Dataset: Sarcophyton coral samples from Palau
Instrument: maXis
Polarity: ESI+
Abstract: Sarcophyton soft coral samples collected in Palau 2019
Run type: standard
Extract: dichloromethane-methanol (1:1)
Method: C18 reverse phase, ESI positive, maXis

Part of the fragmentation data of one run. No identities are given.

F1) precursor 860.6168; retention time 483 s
peak_mz	860.616	843.610	842.613	587.551	545.316	544.316	484.374	483.362	482.356	464.349	447.285	226.932	184.053	104.076
abundance	100.00	4.00	10.75	4.26	5.42	8.65	3.81	15.39	64.16	4.65	7.46	3.84	30.96	54.79

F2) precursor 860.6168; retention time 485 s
peak_mz	860.620	843.601	842.609	545.323	544.317	484.357	483.360	482.356	465.344	447.287	184.052	124.971	105.081	104.076
abundance	100.00	3.97	9.44	4.38	13.17	6.11	24.68	58.69	3.91	7.47	27.51	4.96	4.45	64.06

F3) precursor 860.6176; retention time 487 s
peak_mz	860.618	843.606	842.605	545.318	544.318	484.356	483.364	482.356	447.277	405.264	226.940	185.055	184.052	104.077
abundance	100.00	5.81	10.16	5.38	11.20	3.68	8.20	58.35	8.12	3.02	3.34	3.66	28.64	46.29

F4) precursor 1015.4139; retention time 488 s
peak_mz	1015.414	867.397	587.560
abundance	100.00	0.91	0.55

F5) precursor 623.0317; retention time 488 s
peak_mz	623.032	558.017	541.008	540.004	477.985	475.990	457.979	455.983	415.966	413.970	393.964	353.948	351.952	331.943
abundance	100.00	22.48	11.13	76.15	28.58	14.98	5.24	14.91	10.79	7.64	16.19	3.60	5.63	8.55

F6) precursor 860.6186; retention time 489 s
peak_mz	860.619	843.607	842.617	545.329	544.310	484.364	483.359	482.357	464.346	447.280	405.267	184.052	105.082	104.076
abundance	100.00	4.77	10.00	2.69	6.60	4.52	14.44	47.36	7.51	8.56	3.05	32.93	4.79	32.25

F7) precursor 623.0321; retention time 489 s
peak_mz	623.033	558.015	541.005	540.005	477.986	475.989	457.978	455.983	415.964	413.971	395.961	393.964	351.951	331.943
abundance	100.00	28.90	8.63	84.60	38.38	19.86	6.48	19.40	11.94	12.72	5.31	20.46	7.82	11.92

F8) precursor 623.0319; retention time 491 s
peak_mz	623.031	558.016	541.006	540.004	477.985	475.989	457.979	455.982	415.967	413.969	393.964	351.951	331.944	289.932
abundance	100.00	27.79	11.30	81.93	33.77	18.99	5.64	17.28	11.22	10.97	18.81	6.53	11.54	6.09

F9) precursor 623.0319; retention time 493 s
peak_mz	623.032	558.015	541.006	540.004	477.985	475.990	457.979	455.983	415.964	413.971	393.964	351.951	331.944	289.931
abundance	100.00	29.99	10.54	84.58	30.33	18.95	5.90	17.41	11.68	10.48	16.09	6.51	11.33	6.32

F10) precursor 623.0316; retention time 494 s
peak_mz	623.032	558.016	541.008	540.005	477.986	475.990	457.980	455.983	415.967	413.970	393.964	351.952	331.945	289.932
abundance	100.00	25.30	8.38	77.35	32.72	20.06	5.25	15.24	9.76	11.55	16.75	6.27	9.32	5.19

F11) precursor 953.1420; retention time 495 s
peak_mz	953.138	951.637	950.746	919.570	803.530	588.546	587.540	526.327	419.248	390.017	323.143	283.013	204.042	184.050
abundance	100.00	3.72	2.73	3.49	2.56	3.07	10.08	2.56	5.88	4.51	3.07	3.83	2.39	5.74

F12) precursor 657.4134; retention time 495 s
peak_mz	657.411	655.388	380.216	357.193	343.227	342.199	341.197	340.187	339.182	327.218	323.187	311.188	296.198	184.869
abundance	4.61	5.73	1.26	4.75	1.56	2.20	10.82	24.78	100.00	1.28	1.63	1.26	1.88	1.34

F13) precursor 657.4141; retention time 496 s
peak_mz	657.408	655.397	655.336	654.387	613.436	356.190	346.784	342.200	341.198	340.184	339.183	195.082	188.061	184.867
abundance	23.34	49.41	7.13	8.38	7.05	7.75	12.84	10.26	23.34	25.61	100.00	6.03	6.42	13.23

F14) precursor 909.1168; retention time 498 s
peak_mz	909.115	906.639	846.502	709.428	587.546	577.290	546.528	423.218	390.026	361.268	341.201	339.280	273.055	104.077
abundance	100.00	1.65	1.70	1.62	1.60	1.79	1.70	1.77	4.23	1.62	1.58	1.93	1.89	5.95

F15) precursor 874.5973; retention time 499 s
peak_mz	874.599	872.656	813.579	788.562	787.558	689.587	686.623	669.624	668.604	667.608	338.331	208.982	207.979	184.052
abundance	41.82	14.05	10.01	8.18	12.00	14.32	11.79	8.23	15.71	29.81	6.89	10.22	100.00	7.81

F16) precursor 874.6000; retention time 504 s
peak_mz	874.598	872.650	814.584	813.592	788.558	787.559	707.602	686.618	669.613	668.609	667.604	338.334	207.980	120.939
abundance	50.39	13.48	5.94	8.39	10.14	18.74	9.82	10.99	7.17	15.28	29.83	7.75	100.00	8.44

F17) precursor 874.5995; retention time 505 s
peak_mz	874.596	872.650	872.603	815.563	813.579	788.566	787.560	690.589	689.591	686.626	669.602	668.605	667.600	207.979
abundance	56.84	17.18	8.85	6.92	9.32	8.03	13.07	8.97	11.49	6.21	8.15	21.63	36.82	100.00

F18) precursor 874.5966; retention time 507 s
peak_mz	874.603	872.663	814.581	813.588	787.552	690.588	689.589	686.617	668.613	667.603	338.333	253.274	207.980	120.939
abundance	24.96	7.35	7.60	11.72	16.65	8.37	8.07	9.13	19.19	28.66	6.58	5.90	100.00	8.87

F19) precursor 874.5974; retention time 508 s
peak_mz	874.588	872.653	814.584	813.581	787.566	689.586	686.610	669.609	668.607	667.603	338.333	207.980	146.955	120.938
abundance	41.77	12.19	7.80	11.04	16.00	10.57	17.61	11.61	8.20	48.88	10.28	100.00	7.86	12.37

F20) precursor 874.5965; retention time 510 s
peak_mz	874.595	872.640	813.583	787.563	690.593	689.587	686.618	668.600	667.605	429.273	207.979	184.053	146.958	120.938
abundance	51.51	11.06	6.46	13.50	6.42	11.68	9.57	11.31	36.96	7.70	100.00	6.84	6.42	8.86

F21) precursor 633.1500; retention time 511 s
peak_mz	633.150	631.381	616.332	361.134	355.140	355.059	346.787	319.212	291.221	242.831	213.153	209.069	184.867	109.034
abundance	100.00	1.49	1.28	1.18	1.20	1.18	1.23	1.24	1.80	1.91	1.75	1.70	4.57	1.23

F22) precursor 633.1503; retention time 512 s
peak_mz	633.151	373.090	357.060	355.178	184.869	165.069	163.091
abundance	100.00	0.55	0.50	0.61	1.24	0.70	0.52

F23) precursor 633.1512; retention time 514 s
peak_mz	633.151	631.456	631.381	600.412	361.017	339.183	337.170	325.197	321.170	294.854	285.809	184.866	90.942	82.909
abundance	100.00	1.61	1.63	1.16	1.81	2.53	1.43	1.15	5.00	1.40	1.25	4.61	1.20	1.30

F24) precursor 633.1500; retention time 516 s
peak_mz	633.149	631.479	631.388	630.448	575.432	323.135	319.214	317.196	311.183	207.081	189.106	184.868	173.107	161.074
abundance	100.00	2.08	4.84	3.34	2.27	2.39	2.33	4.50	2.11	2.08	2.76	6.62	2.11	2.48

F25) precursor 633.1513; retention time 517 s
peak_mz	633.149	631.387	433.223	317.205	301.201	299.190	283.195	221.100	197.065	184.867	175.090	123.055	107.056	93.037
abundance	100.00	3.83	4.21	5.89	5.12	4.36	3.69	3.64	4.02	7.86	4.26	4.36	4.50	3.93

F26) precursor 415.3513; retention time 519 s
peak_mz	415.352	398.346	397.338	379.332	189.108	184.868	176.093	175.091	145.077	135.090	119.057	109.073	107.055	95.054
abundance	100.00	16.92	23.49	13.38	10.61	13.31	15.49	18.77	21.80	13.72	11.36	10.10	9.68	12.71

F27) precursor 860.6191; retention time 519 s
peak_mz	860.621	858.696	843.615	842.612	544.315	483.363	482.359	464.344	448.280	447.276	284.803	184.054	105.083	104.077
abundance	100.00	5.71	4.57	14.39	8.05	17.71	77.00	7.12	6.75	16.10	7.48	26.81	5.82	34.50

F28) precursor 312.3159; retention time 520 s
peak_mz	312.314	293.126	268.284	199.091	179.048	177.072	163.053	145.076	144.116	116.080	102.060	97.033
abundance	100.00	2.59	10.69	2.55	3.64	6.23	3.15	2.81	2.74	2.78	9.45	2.81

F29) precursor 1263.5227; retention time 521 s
peak_mz	1263.521	1014.803	655.444
abundance	100.00	1.42	1.25

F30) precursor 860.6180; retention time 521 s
peak_mz	860.620	857.719	843.602	842.609	544.318	483.360	482.765	482.357	464.344	447.280	253.126	222.070	184.052	104.077
abundance	100.00	4.24	4.59	18.37	9.89	20.59	4.49	46.09	7.02	18.93	4.24	4.04	35.13	50.15

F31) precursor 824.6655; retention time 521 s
peak_mz	824.674	822.705	779.689	747.028	624.578	404.739	383.363	302.811	284.805	201.149	185.057	184.052	169.069	128.115
abundance	10.56	21.45	2.07	2.19	6.90	1.99	4.41	3.30	2.49	2.09	4.99	100.00	1.97	4.71

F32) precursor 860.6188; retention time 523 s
peak_mz	860.619	843.611	842.602	673.574	545.306	483.359	482.357	447.276	426.718	408.318	284.803	184.867	184.053	104.077
abundance	100.00	8.01	13.73	5.67	7.45	11.57	44.56	11.90	3.94	4.08	6.89	5.29	19.91	45.36

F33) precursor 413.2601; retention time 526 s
peak_mz	413.259	383.325	304.136	303.137	302.132	301.129	188.994	179.085	170.981	123.050	119.058
abundance	100.00	1.93	2.02	3.84	10.88	66.36	28.49	2.38	11.57	1.99	5.98

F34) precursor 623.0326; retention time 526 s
peak_mz	623.032	558.016	541.007	540.003	477.985	475.991	457.977	455.982	415.965	413.970	393.966	351.952	331.945	289.931
abundance	100.00	26.87	7.59	78.38	28.76	14.97	3.86	14.17	8.57	10.09	14.63	5.64	6.85	6.13

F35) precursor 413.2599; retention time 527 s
peak_mz	413.259	319.140	303.133	302.134	301.129	189.994	188.995	184.869	170.983	123.058	119.058	101.030
abundance	100.00	1.10	1.12	10.93	53.03	1.25	15.84	1.92	6.74	1.31	1.89	1.14

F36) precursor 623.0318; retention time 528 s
peak_mz	623.032	558.015	541.007	540.005	477.985	475.990	455.983	415.967	413.970	393.963	351.951	333.940	331.944	289.932
abundance	100.00	23.60	9.38	75.14	27.92	13.66	12.83	11.99	8.71	12.18	5.21	3.91	7.53	3.97

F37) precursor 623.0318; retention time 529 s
peak_mz	623.032	558.016	541.007	540.004	477.986	475.991	457.978	455.983	415.966	413.970	393.965	351.951	331.944	289.930
abundance	100.00	27.60	9.52	85.55	32.91	18.31	6.32	17.93	10.16	12.36	17.81	8.66	8.59	5.09

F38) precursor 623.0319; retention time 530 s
peak_mz	623.032	558.016	541.012	540.005	477.985	475.988	457.977	455.983	415.969	413.971	393.964	351.951	331.943	289.930
abundance	100.00	26.97	7.51	77.23	29.76	16.96	4.89	14.90	9.27	10.58	18.42	6.53	7.58	5.97

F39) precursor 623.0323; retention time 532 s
peak_mz	623.032	558.016	541.007	540.004	477.985	475.990	457.980	455.981	415.968	413.971	393.963	351.950	331.943	289.931
abundance	100.00	26.59	9.09	85.22	29.34	18.03	6.12	15.68	10.71	13.16	17.91	6.06	9.35	6.23

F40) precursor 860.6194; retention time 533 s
peak_mz	860.622	857.680	843.615	842.602	544.315	483.358	482.360	464.351	448.277	447.281	381.179	284.800	184.052	104.076
abundance	100.00	6.97	11.94	6.84	13.48	19.04	60.79	6.37	8.50	24.02	7.17	6.24	40.87	41.48

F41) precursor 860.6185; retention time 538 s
peak_mz	860.620	858.724	858.609	842.610	544.317	483.363	482.359	447.284	321.310	284.801	184.870	184.054	162.886	104.077
abundance	100.00	6.04	7.54	9.25	7.02	15.94	71.00	24.80	5.58	12.21	13.59	27.29	8.27	30.25

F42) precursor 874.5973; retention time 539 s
peak_mz	874.599	872.649	814.580	813.585	788.564	787.557	689.583	686.614	685.613	668.604	667.604	429.265	208.982	207.979
abundance	37.52	8.04	6.36	7.54	7.19	11.26	5.05	6.46	5.08	11.71	18.27	4.70	5.45	100.00

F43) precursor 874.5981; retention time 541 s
peak_mz	874.594	872.657	813.580	787.562	690.591	689.573	686.622	685.611	669.614	668.599	667.604	207.980	120.937	85.068
abundance	42.87	6.27	13.29	14.82	8.00	6.44	7.41	6.18	5.43	10.57	30.22	100.00	7.67	8.48

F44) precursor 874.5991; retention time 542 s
peak_mz	874.597	872.653	871.732	813.575	787.562	708.606	689.599	686.622	669.609	668.606	667.604	207.979	184.053	120.938
abundance	35.42	9.04	4.26	9.95	8.58	4.23	7.75	5.76	4.75	9.07	29.57	100.00	6.22	9.80

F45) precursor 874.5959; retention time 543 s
peak_mz	874.599	872.659	814.590	813.579	788.569	787.561	690.588	689.584	686.614	668.603	667.603	207.980	120.936	85.066
abundance	49.66	8.01	16.30	14.42	8.01	16.86	8.05	15.23	9.89	14.75	28.98	100.00	6.50	6.23

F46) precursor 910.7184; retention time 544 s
peak_mz	910.723	908.790	908.713	862.727	827.556	727.586	667.605	576.328	513.257	323.134	284.799	132.076	104.075	80.910
abundance	100.00	3.48	3.48	3.44	3.23	3.23	6.45	3.14	3.99	3.78	4.21	7.77	10.87	3.23

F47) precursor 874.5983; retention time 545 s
peak_mz	874.599	872.651	813.580	788.567	787.564	690.596	689.582	668.605	667.602	446.714	359.289	207.979	120.937	85.067
abundance	49.19	8.88	15.56	8.61	12.43	9.96	9.05	12.83	35.18	5.60	5.17	100.00	8.84	5.87

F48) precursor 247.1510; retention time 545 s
peak_mz	230.875	165.092	148.063	135.938	125.062	124.059	118.935	117.039	83.026
abundance	5.33	15.00	29.52	4.63	5.26	100.00	4.77	4.70	7.50

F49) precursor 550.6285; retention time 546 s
peak_mz	550.627	547.474	547.311	534.604	299.299	296.321	282.270	211.173	210.165	207.084	190.027	184.869	138.043	137.029
abundance	100.00	2.41	1.82	2.20	1.91	5.17	2.47	3.39	5.84	1.91	1.84	5.30	2.03	1.70

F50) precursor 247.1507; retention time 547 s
peak_mz	165.088	149.067	148.062	124.059	107.030	70.028
abundance	6.50	4.03	18.48	100.00	18.36	4.09

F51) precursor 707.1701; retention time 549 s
peak_mz	707.170	705.444	704.547	644.024	390.180	356.064	355.067	343.228	284.802	281.098	237.091	195.041	184.868	123.052
abundance	100.00	1.15	1.35	1.42	1.15	1.08	0.92	1.02	1.99	1.04	0.97	0.92	1.39	1.06

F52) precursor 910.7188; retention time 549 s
peak_mz	910.720	908.725	907.633	709.181	668.606	667.605	469.263	451.257	329.146	311.146	305.965	137.031	132.076	104.077
abundance	100.00	3.64	3.49	3.19	3.83	5.12	3.34	3.87	2.92	3.11	2.88	3.19	11.08	11.49

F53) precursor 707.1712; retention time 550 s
peak_mz	707.170	431.080	361.019	357.189	357.061	184.868
abundance	100.00	0.68	0.57	0.63	0.71	0.55

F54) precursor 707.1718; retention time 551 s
peak_mz	707.170	705.495	644.006	401.169	373.187	363.151	355.185	344.758	342.205	284.805	185.865	184.869	162.887	95.053
abundance	100.00	1.26	1.91	1.33	1.33	1.17	1.61	1.14	1.30	2.90	1.38	1.81	1.16	1.74

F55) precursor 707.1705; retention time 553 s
peak_mz	707.169	705.508	704.793	444.721	437.171	371.211	369.193	355.180	339.189	313.264	284.797	184.870	158.946	90.945
abundance	100.00	2.23	2.12	2.65	2.06	2.88	2.06	3.41	2.57	2.03	4.09	3.05	2.80	2.99

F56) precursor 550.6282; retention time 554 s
peak_mz	550.628	342.195	298.335	296.319	296.255	282.258	277.134	235.111	223.077	184.869	181.065	150.043	147.093	93.037
abundance	100.00	1.51	3.91	6.71	1.61	1.59	1.73	1.79	1.53	4.10	1.53	1.49	2.75	1.47

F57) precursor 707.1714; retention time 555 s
peak_mz	707.171	705.406	663.452	644.006	437.191	373.186	371.171	357.057	302.814	284.801	279.111	184.869	181.064	138.037
abundance	100.00	4.23	5.12	4.53	6.45	4.48	4.77	4.23	4.53	9.94	7.18	9.35	5.12	4.72

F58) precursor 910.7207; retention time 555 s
peak_mz	910.716	908.710	907.801	669.620	667.600	575.270	446.713	353.147	284.802	283.073	203.009	137.107	132.075	104.077
abundance	100.00	4.28	2.49	3.11	5.66	4.86	2.43	2.52	6.79	2.98	2.49	2.46	2.83	10.79

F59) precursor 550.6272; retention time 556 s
peak_mz	550.627	547.397	431.153	375.093	364.170	298.333	297.322	296.319	296.246	284.800	267.254	195.046	184.867	158.941
abundance	100.00	1.97	1.46	1.59	1.54	3.45	2.11	6.09	1.54	1.41	1.63	1.68	4.93	1.75

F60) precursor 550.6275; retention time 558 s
peak_mz	550.626	548.598	548.354	547.356	300.321	298.338	297.321	296.320	249.100	237.130	221.101	184.869	181.064	123.015
abundance	100.00	1.79	1.75	1.51	2.42	4.10	2.32	4.00	2.28	1.91	1.68	3.77	1.75	2.70

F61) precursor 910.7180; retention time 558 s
peak_mz	910.718	908.766	906.757	821.500	667.593	451.255	339.185	323.147	284.800	242.834	181.066	132.075	104.076	71.049
abundance	100.00	2.62	2.99	2.62	3.28	3.75	3.68	4.05	2.95	3.28	3.21	2.77	12.72	3.24

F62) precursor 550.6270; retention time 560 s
peak_mz	550.628	548.612	548.402	493.995	298.338	296.320	265.122	251.111	235.153	195.038	184.868	181.063	123.014	97.071
abundance	100.00	2.91	1.70	1.64	2.69	5.06	1.66	1.97	1.54	1.68	4.84	1.46	2.23	1.66

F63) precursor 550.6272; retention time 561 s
peak_mz	550.626	547.440	547.372	437.209	387.198	339.163	309.160	298.338	297.327	296.318	217.191	209.059	184.868	153.029
abundance	100.00	1.61	1.54	1.80	1.58	1.30	1.58	2.10	1.52	4.69	1.40	1.37	4.90	1.47

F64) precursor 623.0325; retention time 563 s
peak_mz	623.033	558.015	541.005	540.004	477.985	475.989	457.979	455.985	415.968	413.970	393.964	351.950	331.945	291.927
abundance	100.00	23.73	9.59	71.56	28.75	14.99	4.93	12.11	9.85	13.68	15.80	6.45	7.73	4.05

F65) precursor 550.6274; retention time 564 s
peak_mz	550.628	548.526	548.452	548.386	361.184	346.781	298.338	296.319	284.799	219.121	184.870	179.049	158.940	123.015
abundance	100.00	1.96	2.28	1.57	1.65	1.85	4.38	4.89	1.67	1.65	2.63	1.85	1.73	3.31

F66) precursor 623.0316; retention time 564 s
peak_mz	623.032	558.014	541.006	540.004	477.986	475.991	457.980	455.984	415.967	413.969	393.962	351.954	331.945	289.930
abundance	100.00	29.52	9.79	86.99	33.49	17.30	4.80	13.89	9.80	11.02	18.91	7.73	9.56	6.43

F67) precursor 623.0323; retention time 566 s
peak_mz	623.032	558.014	541.005	540.005	477.985	475.989	457.980	455.985	415.967	413.971	393.964	351.951	331.941	289.931
abundance	100.00	28.53	10.24	83.52	30.23	19.64	4.61	15.39	14.65	12.11	19.01	5.52	9.26	5.84

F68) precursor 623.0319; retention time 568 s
peak_mz	623.031	558.015	541.007	540.004	477.986	475.990	455.983	415.966	413.970	393.963	373.957	351.950	331.944	289.931
abundance	100.00	29.21	9.38	82.50	30.03	18.61	16.64	12.94	11.82	20.20	4.26	8.48	10.86	6.28

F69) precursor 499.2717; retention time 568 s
peak_mz	499.273	497.268	293.128	284.803	252.860	209.056	184.870	182.067	181.062	162.884	138.033	124.016	85.035	80.914
abundance	100.00	6.70	2.24	2.55	2.49	2.33	12.55	2.43	3.91	2.67	2.24	2.67	2.21	2.61

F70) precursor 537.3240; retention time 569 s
peak_mz	500.272	499.270	421.224	365.159	317.202	311.283	310.096	309.094	283.269	282.267	256.250	253.028	184.869	123.014
abundance	18.73	100.00	15.54	97.51	17.43	27.15	16.22	97.66	19.26	76.56	24.63	65.43	23.12	14.86

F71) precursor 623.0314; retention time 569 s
peak_mz	623.031	558.016	541.007	540.005	477.987	475.989	457.979	455.983	415.966	413.969	393.964	353.946	351.953	331.944
abundance	100.00	22.30	10.77	73.24	26.17	16.68	5.57	14.86	10.82	8.32	16.94	4.22	6.00	10.36

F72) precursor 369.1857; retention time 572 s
peak_mz	367.186	309.118	295.143	293.128	279.153	237.090	223.077	209.059	185.868	184.869	183.046	181.061	95.052
abundance	31.11	15.03	14.82	14.82	17.12	31.74	18.79	22.76	29.86	100.00	17.54	16.29	16.91

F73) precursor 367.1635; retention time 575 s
peak_mz	367.161	365.190	365.136	307.138	307.112	277.129	237.094	223.070	202.025	184.868	177.065	135.091	123.014	93.039
abundance	20.85	35.67	28.91	25.63	19.59	20.85	67.82	36.94	23.36	100.00	24.12	30.66	29.15	23.12

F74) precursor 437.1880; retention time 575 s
peak_mz	437.187	435.197	351.169	347.170	319.217	251.106	251.077	204.049	193.062	185.871	184.869	179.081	147.093	137.031
abundance	100.00	12.10	5.98	8.00	5.91	8.76	7.65	9.11	12.73	9.11	30.88	6.26	8.62	6.19

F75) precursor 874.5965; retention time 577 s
peak_mz	874.599	872.750	872.674	871.730	813.586	788.582	787.561	690.593	689.585	668.608	667.605	437.194	207.979	85.069
abundance	42.43	7.07	11.72	8.27	14.14	6.42	11.60	5.70	19.07	15.66	32.20	5.94	100.00	5.10

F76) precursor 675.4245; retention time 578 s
peak_mz	675.424	673.453	672.444	473.280	437.195	417.209	341.205	341.149	340.190	284.803	205.140	177.103	149.072	80.913
abundance	100.00	7.48	5.60	12.03	5.65	5.92	9.55	6.29	6.15	8.81	12.35	5.74	8.36	7.35

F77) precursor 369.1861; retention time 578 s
peak_mz	369.190	349.164	238.099	237.092	204.046	202.882	197.059	184.869	181.061	179.047	123.016	81.036
abundance	100.00	25.92	21.12	54.65	20.57	20.84	78.84	94.62	26.47	27.32	61.10	18.87

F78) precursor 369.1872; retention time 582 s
peak_mz	369.186	367.227	367.152	311.168	309.111	266.989	237.091	223.076	184.866	181.065	165.064	123.053	123.014	95.052
abundance	100.00	25.84	32.22	21.59	24.92	33.13	47.44	24.01	88.79	36.48	21.59	37.39	21.59	32.52

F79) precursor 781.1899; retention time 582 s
peak_mz	781.190	779.532	778.666	777.659	371.092	359.019	357.056	355.062	307.136	284.800	223.050	184.052	123.015	107.935
abundance	100.00	0.79	0.83	0.72	0.88	0.53	1.10	1.00	0.56	0.81	0.82	0.87	0.73	0.63

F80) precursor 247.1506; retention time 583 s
peak_mz	245.133	165.089	149.066	148.063	135.942	125.060	124.059	107.030
abundance	3.82	4.05	3.14	11.88	5.60	5.00	100.00	10.78

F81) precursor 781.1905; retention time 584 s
peak_mz	781.191	779.518	778.666	777.655	777.536	724.529	723.522	447.279	357.059	356.067	355.059	301.047	284.801	184.054
abundance	100.00	0.91	1.17	0.91	0.82	1.12	0.92	1.02	1.62	0.94	0.90	1.07	1.91	1.14

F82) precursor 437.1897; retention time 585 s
peak_mz	437.188	319.179	267.106	253.095	251.108	209.063	193.058	191.050	184.865	179.083	179.052	177.066	149.035	123.012
abundance	100.00	5.38	7.82	5.13	9.84	11.80	9.53	5.75	19.31	7.03	7.03	5.50	5.81	5.50

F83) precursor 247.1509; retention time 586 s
peak_mz	189.096	165.090	161.087	154.975	148.936	148.061	147.045	134.068	125.062	124.059	107.031	83.026
abundance	5.27	3.74	3.11	3.28	2.86	23.69	3.03	3.74	2.82	100.00	10.54	5.77

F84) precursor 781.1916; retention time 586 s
peak_mz	781.192	779.663	779.598	778.671	778.457	777.658	777.549	723.537	447.274	437.194	284.805	197.058	123.014	107.941
abundance	100.00	5.94	2.83	6.43	2.58	5.18	3.96	3.21	3.44	4.72	4.87	2.96	3.42	2.60

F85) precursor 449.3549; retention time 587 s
peak_mz	449.354	447.278	391.190	389.297	333.190	333.155	293.121	281.121	237.095	184.866	177.068	158.936	97.033	81.038
abundance	100.00	13.56	9.79	8.20	7.28	6.78	8.37	7.70	11.21	23.60	9.20	6.45	6.86	6.86

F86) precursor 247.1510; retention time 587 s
peak_mz	245.093	212.863	190.070	176.094	165.090	164.065	163.085	160.941	148.061	133.050	125.061	124.059
abundance	4.32	5.52	4.28	4.11	12.41	3.85	3.08	3.34	22.12	3.04	6.72	100.00

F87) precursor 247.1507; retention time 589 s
peak_mz	206.116	202.195	165.089	163.071	148.061	125.063	124.059	107.026	83.027	80.914
abundance	5.46	3.69	8.16	5.80	24.88	10.38	100.00	4.18	3.24	5.85

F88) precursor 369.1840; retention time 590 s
peak_mz	367.195	367.161	293.120	279.146	253.129	237.092	223.075	209.063	184.868	183.040	181.061	163.052	123.011	88.872
abundance	27.67	36.89	27.09	25.95	38.06	64.57	34.57	35.47	100.00	63.40	29.98	26.81	41.51	30.84

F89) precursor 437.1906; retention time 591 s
peak_mz	437.188	435.336	435.196	292.139	267.103	265.089	251.113	237.092	211.079	209.061	204.040	191.049	184.870	123.016
abundance	100.00	4.39	8.53	3.58	4.39	4.06	10.00	4.10	3.86	8.65	3.78	4.63	9.10	7.84

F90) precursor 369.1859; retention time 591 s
peak_mz	367.165	237.094	223.077	209.059	195.079	184.868	183.039	181.062	179.043	175.132	130.133	123.015	121.034	119.058
abundance	71.65	93.61	56.39	51.80	51.80	64.18	40.77	100.00	40.44	43.97	43.61	74.48	41.49	41.49

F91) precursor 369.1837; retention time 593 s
peak_mz	367.195	351.211	312.312	309.133	253.125	251.151	237.101	184.867	181.062	179.086	151.049	132.962	124.994	121.034
abundance	37.22	35.76	69.73	33.21	35.40	27.02	45.63	100.00	30.66	43.44	27.38	50.73	28.11	28.11
